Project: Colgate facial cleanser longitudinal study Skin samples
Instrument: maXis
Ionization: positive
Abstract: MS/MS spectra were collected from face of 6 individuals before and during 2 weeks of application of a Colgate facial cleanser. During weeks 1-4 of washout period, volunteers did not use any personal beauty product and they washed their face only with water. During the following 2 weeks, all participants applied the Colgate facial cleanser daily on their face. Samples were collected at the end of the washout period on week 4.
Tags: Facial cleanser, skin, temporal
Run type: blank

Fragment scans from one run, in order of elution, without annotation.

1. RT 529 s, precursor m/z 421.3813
421.3772:1.00
149.0250:0.62
127.1457:0.42
187.1532:0.26
217.1870:0.24
404.3570:0.22
173.1347:0.22
161.1355:0.21
163.1450:0.20
311.2775:0.20
133.0898:0.19
243.1982:0.19
125.1278:0.18
126.1365:0.17
95.0818:0.17
294.1894:0.16
299.2717:0.16
192.1804:0.16

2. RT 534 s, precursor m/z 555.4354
211.1332:1.00
193.1240:0.45
212.1359:0.26
175.1105:0.11
195.1360:0.11
279.1945:0.10
101.0571:0.09
194.1247:0.09
113.0562:0.09
295.2953:0.09
296.2363:0.09
372.3134:0.09
183.1493:0.08
177.1261:0.08
298.2151:0.08
517.4017:0.08
552.5087:0.08
176.1145:0.08

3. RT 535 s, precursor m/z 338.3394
167.1429:1.00
239.1994:0.93
95.0856:0.90
170.1519:0.88
97.0635:0.87
303.3003:0.82
151.1483:0.81
133.0994:0.60
321.3216:0.49
309.3190:0.38

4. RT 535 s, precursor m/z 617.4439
617.4399:1.00
333.1692:0.21
411.3608:0.13
429.3774:0.13
189.1103:0.11
170.1126:0.09
615.4272:0.09
409.3477:0.08
276.1564:0.08
394.3526:0.08
118.0897:0.07
271.2042:0.07
253.1548:0.07
223.2092:0.07
393.3504:0.07
277.1766:0.06
430.3688:0.06
151.1152:0.06

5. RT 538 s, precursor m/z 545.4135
545.4189:1.00
261.1452:0.48
157.0549:0.13
543.3959:0.13
266.1327:0.11
263.1752:0.11
447.3847:0.10
262.1551:0.10
261.1776:0.09
199.0979:0.09
379.2925:0.09
251.1685:0.08
275.1588:0.08
215.1446:0.08
217.1573:0.08
179.0998:0.08
255.1662:0.08
543.4349:0.08

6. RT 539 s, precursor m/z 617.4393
617.4358:1.00
615.4597:0.37
615.4119:0.36
143.1118:0.21
333.1673:0.21
241.1933:0.20
281.2463:0.18
167.1065:0.17
109.0983:0.16
615.5018:0.15
277.1807:0.15
195.1154:0.15
101.0599:0.14
263.1228:0.14
189.1282:0.14
233.1809:0.13
177.0927:0.13
363.2205:0.13

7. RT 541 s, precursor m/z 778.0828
693.9838:1.00
778.0882:0.52
775.5570:0.52
189.1218:0.34
736.0309:0.26
317.9322:0.26
95.0483:0.23
447.2977:0.22
279.1628:0.22
377.2530:0.21
446.2972:0.21
520.2933:0.20
776.5620:0.20
169.1236:0.20
176.1115:0.20
429.9550:0.20
151.1095:0.18
205.0909:0.18

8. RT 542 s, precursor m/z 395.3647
395.3704:1.00
143.0895:0.24
301.2796:0.16
250.1564:0.15
159.1205:0.15
284.2420:0.15
113.1353:0.14
109.1002:0.12
161.1297:0.12
253.1520:0.11
213.0842:0.11
195.1211:0.10
378.2818:0.10
299.2811:0.10
393.3134:0.10
133.1030:0.10
145.0943:0.10
219.1024:0.10

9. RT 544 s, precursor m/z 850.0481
807.9971:1.00
850.0500:0.42
809.0029:0.21
291.2204:0.10
203.1319:0.08
847.5203:0.08
675.9872:0.07
207.1370:0.07
260.1586:0.06
191.1137:0.05
301.1806:0.05
233.1714:0.05
299.9283:0.05
573.3724:0.05
125.0945:0.05
362.3174:0.05
543.9574:0.05
187.1137:0.04

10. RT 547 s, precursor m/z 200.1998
200.1987:1.00
102.0914:0.21
157.0880:0.16

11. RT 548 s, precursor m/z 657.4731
411.3629:1.00
657.4677:0.75
412.3658:0.49
401.2248:0.26
375.2213:0.11
175.1278:0.10
413.3649:0.10
93.0740:0.09
109.0975:0.09
112.0858:0.09
407.3133:0.09
189.1257:0.09
402.2420:0.08
349.2739:0.08
420.3630:0.07
245.1365:0.07
395.3612:0.07
639.4544:0.07

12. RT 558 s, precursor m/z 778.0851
693.9976:1.00
736.0323:0.46
233.1696:0.35
175.1317:0.20
464.3087:0.20
317.9469:0.18
239.1577:0.17
775.5406:0.17
269.2466:0.16
429.9484:0.16
449.9619:0.16
561.9714:0.16
256.1631:0.16
761.5831:0.16
661.4819:0.15
98.0703:0.15
183.0949:0.15
758.5856:0.14

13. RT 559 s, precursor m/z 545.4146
545.4191:1.00
189.1624:0.30
263.1602:0.25
199.1596:0.22
246.1846:0.20
193.1234:0.19
201.1622:0.19
159.1137:0.18
229.1897:0.18
107.0880:0.17
195.1380:0.15
382.3599:0.15
151.0686:0.15
526.2669:0.15
259.1181:0.14
216.1537:0.14
237.2270:0.14
119.0778:0.13

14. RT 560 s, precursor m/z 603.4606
319.1871:1.00
603.4643:0.50
601.4476:0.25
320.1889:0.24
105.0719:0.21
321.2056:0.16
193.1198:0.13
151.1122:0.12
205.0769:0.12
98.9847:0.11
412.3628:0.11
85.0629:0.10
213.1203:0.10
93.0680:0.10
109.1035:0.09
315.2252:0.09
249.1880:0.09
261.1776:0.09

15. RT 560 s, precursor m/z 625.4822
623.4614:1.00
622.0309:0.96
371.2386:0.57
167.1061:0.53
227.1290:0.40
411.3742:0.39
297.2571:0.38
301.1732:0.37
625.4760:0.33
157.1051:0.28
412.3626:0.27
101.0604:0.27
623.0222:0.26
264.1354:0.23
372.2420:0.23
81.0737:0.21
233.1485:0.21
245.9445:0.21

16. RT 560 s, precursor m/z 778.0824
693.9867:1.00
778.0941:0.34
775.5631:0.25
774.5820:0.21
117.0887:0.21
169.1243:0.17
99.0789:0.17
315.9452:0.16
375.2706:0.15
432.9433:0.14
161.1326:0.14
157.1199:0.14
297.1896:0.14
736.0544:0.14
356.2248:0.14
329.1911:0.13
699.4297:0.13
317.2123:0.13

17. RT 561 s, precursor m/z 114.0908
114.0912:1.00
114.0550:0.25
114.0270:0.21

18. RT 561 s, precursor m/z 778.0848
694.0008:1.00
695.0062:0.35
561.9628:0.31
736.0508:0.23
227.1988:0.21
207.1298:0.20
179.1498:0.16
317.9383:0.16
211.1408:0.15
778.0826:0.15
123.0803:0.14
328.9894:0.14
407.3527:0.14
227.1231:0.13
293.1799:0.13
183.1012:0.13
251.1272:0.13
283.2553:0.12

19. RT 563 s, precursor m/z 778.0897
693.9893:1.00
736.0300:0.54
463.3036:0.46
778.0850:0.30
277.2124:0.20
391.2018:0.20
159.1154:0.19
509.3116:0.19
345.2429:0.18
482.3794:0.17
203.1271:0.16
345.1974:0.16
391.2596:0.16
775.5821:0.16
173.1299:0.15
308.2359:0.15
617.5207:0.15
296.0913:0.15

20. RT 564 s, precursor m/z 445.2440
445.2411:1.00
443.3351:0.48
95.0870:0.27
155.0737:0.24
149.0988:0.24
385.3466:0.23
267.1335:0.23
189.1640:0.18
111.0386:0.18
311.1241:0.17
429.2880:0.16
427.2603:0.15
157.0822:0.15
387.0989:0.14
155.1068:0.12
392.2169:0.09
247.1666:0.08
177.9677:0.07

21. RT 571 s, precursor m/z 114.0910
114.0902:1.00
114.0569:0.13

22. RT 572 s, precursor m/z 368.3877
368.3862:1.00
251.1726:0.19
293.1341:0.16
199.9672:0.15
119.0843:0.14
269.2052:0.13
268.3066:0.13
205.1193:0.12
87.0416:0.10

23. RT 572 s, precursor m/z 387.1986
143.0716:1.00
385.2482:0.91
353.2418:0.83
368.2614:0.74
342.1854:0.66
225.0458:0.61
343.1416:0.57
327.0110:0.45
385.2846:0.41

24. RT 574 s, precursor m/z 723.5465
361.2361:1.00
379.2512:0.68
209.1174:0.27
223.1311:0.22
267.1621:0.19
380.2515:0.18
411.3579:0.18
145.0983:0.10
362.2360:0.10
280.1979:0.09
225.1651:0.09
279.1726:0.08
135.0757:0.08
177.0919:0.08
381.2214:0.08
343.2266:0.08
439.2432:0.08
265.1510:0.08

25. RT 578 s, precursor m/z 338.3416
338.3446:1.00
283.1392:0.29
165.0944:0.24
125.0962:0.24
184.1691:0.22
277.1400:0.20
205.0839:0.19
336.2294:0.15
169.1629:0.13
303.2458:0.12
321.3101:0.11

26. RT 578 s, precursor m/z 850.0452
807.9999:1.00
850.0477:0.51
809.0202:0.11
675.9710:0.08
543.9632:0.07
254.9740:0.05
563.9562:0.05
145.0841:0.05
175.1359:0.05
810.0130:0.04
552.0177:0.04
87.0424:0.04
847.5903:0.04
269.1927:0.03
348.9748:0.03
339.9595:0.03
167.1090:0.03
307.9966:0.03

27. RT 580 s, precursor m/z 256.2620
256.2592:1.00
102.0963:0.33
135.1202:0.26
221.1199:0.18
253.0314:0.17
215.1972:0.17

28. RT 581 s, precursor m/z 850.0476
808.0012:1.00
850.0450:0.34
808.9893:0.15
675.9848:0.11
451.9490:0.05
561.9809:0.04
163.1086:0.04
363.2635:0.04
563.9606:0.04
101.0963:0.04
325.2126:0.04
584.9946:0.04
501.0088:0.03
204.1241:0.03
267.1280:0.03
348.9723:0.03
693.9668:0.03
328.9616:0.03

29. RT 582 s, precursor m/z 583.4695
395.3684:1.00
581.4677:0.85
411.3629:0.69
413.3696:0.69
583.4770:0.48
396.3647:0.41
414.3864:0.31
189.1129:0.27
123.1167:0.26
255.2082:0.22
412.3702:0.18
107.0818:0.17
125.0989:0.15
87.0399:0.14
159.1184:0.13
173.1280:0.12
397.3545:0.12
299.2755:0.12

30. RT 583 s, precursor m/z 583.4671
395.3664:1.00
411.3598:0.55
581.4754:0.27
189.1087:0.25
413.3844:0.22
583.4645:0.21
396.3684:0.18
397.3746:0.17
412.3529:0.12
412.3696:0.11
250.2535:0.11
182.1237:0.10
414.3733:0.10
171.1063:0.10
345.1010:0.09
277.1817:0.09
153.0839:0.09
161.1341:0.09

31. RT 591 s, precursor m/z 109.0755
109.0758:1.00
98.9526:0.24

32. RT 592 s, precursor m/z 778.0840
693.9919:1.00
778.0892:0.33
233.1730:0.23
297.9286:0.20
736.0499:0.19
449.9552:0.17
175.1368:0.16
87.0462:0.15
431.9538:0.15
212.9212:0.12
335.1404:0.12
233.1492:0.12
455.2995:0.12
474.3701:0.12
694.9979:0.11
230.9198:0.11
195.1361:0.10
776.5790:0.10

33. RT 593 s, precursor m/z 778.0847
693.9916:1.00
775.5737:0.25
117.0908:0.24
737.0439:0.21
695.0014:0.16
736.0444:0.15
521.9598:0.14
173.0990:0.13
429.9710:0.13
187.1448:0.13
469.2732:0.13
776.5760:0.13
157.1178:0.12
273.1511:0.11
288.0020:0.11
243.9507:0.11
696.0035:0.11
167.1099:0.10

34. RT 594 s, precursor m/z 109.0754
109.0717:1.00
98.9476:0.73
80.9397:0.49

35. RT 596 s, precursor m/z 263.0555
181.0014:1.00
204.0190:0.49
121.9663:0.20
263.0572:0.18
144.9782:0.15
204.0821:0.13
232.1281:0.11
205.0200:0.10
219.0813:0.10
162.9856:0.10
190.9972:0.10
183.0027:0.09
221.0420:0.08
206.0162:0.08
204.1447:0.08
261.0587:0.08
180.0379:0.07
182.0049:0.07

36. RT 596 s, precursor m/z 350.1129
268.0599:1.00
309.0905:0.82
270.0596:0.27
311.0846:0.20
269.0626:0.12
310.0850:0.09
227.0331:0.07
228.0211:0.05
231.0207:0.05
252.0319:0.04
229.0323:0.04
327.1024:0.03
124.0870:0.03
188.9866:0.03
245.0442:0.03
210.0054:0.03
229.0142:0.03
211.0022:0.02

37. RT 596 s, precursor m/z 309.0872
268.0600:1.00
309.0854:0.95
270.0604:0.23
240.8997:0.12
210.0072:0.12
269.0703:0.09
229.0068:0.09
229.0329:0.07
238.8911:0.07
186.9993:0.06
188.9856:0.06
221.8676:0.06
242.0216:0.06
231.0145:0.06
301.9828:0.06
307.1489:0.05
228.0198:0.05
291.8800:0.05

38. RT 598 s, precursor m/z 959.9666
959.9666:1.00
830.3422:0.04
794.8472:0.03
566.9436:0.03
773.0859:0.03
175.1126:0.03
350.0139:0.03
143.0688:0.03
264.8923:0.03
299.9471:0.02
95.0836:0.02
507.8210:0.02
567.9319:0.02
230.9440:0.02
482.0807:0.02
187.0962:0.02
774.5120:0.02
415.0529:0.02

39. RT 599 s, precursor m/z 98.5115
88.0037:1.00
87.0072:0.66
83.9973:0.53
97.0105:0.48
89.9641:0.44

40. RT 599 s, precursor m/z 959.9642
959.9659:1.00
247.9434:0.03
498.2359:0.03
921.9990:0.03
429.0704:0.03
315.9307:0.02
958.0160:0.02
480.4840:0.02
533.6208:0.02
848.4405:0.02
355.9070:0.02
429.1317:0.02
926.0116:0.02
473.0841:0.02
547.0361:0.02
742.9769:0.02
324.9258:0.02
359.8504:0.02
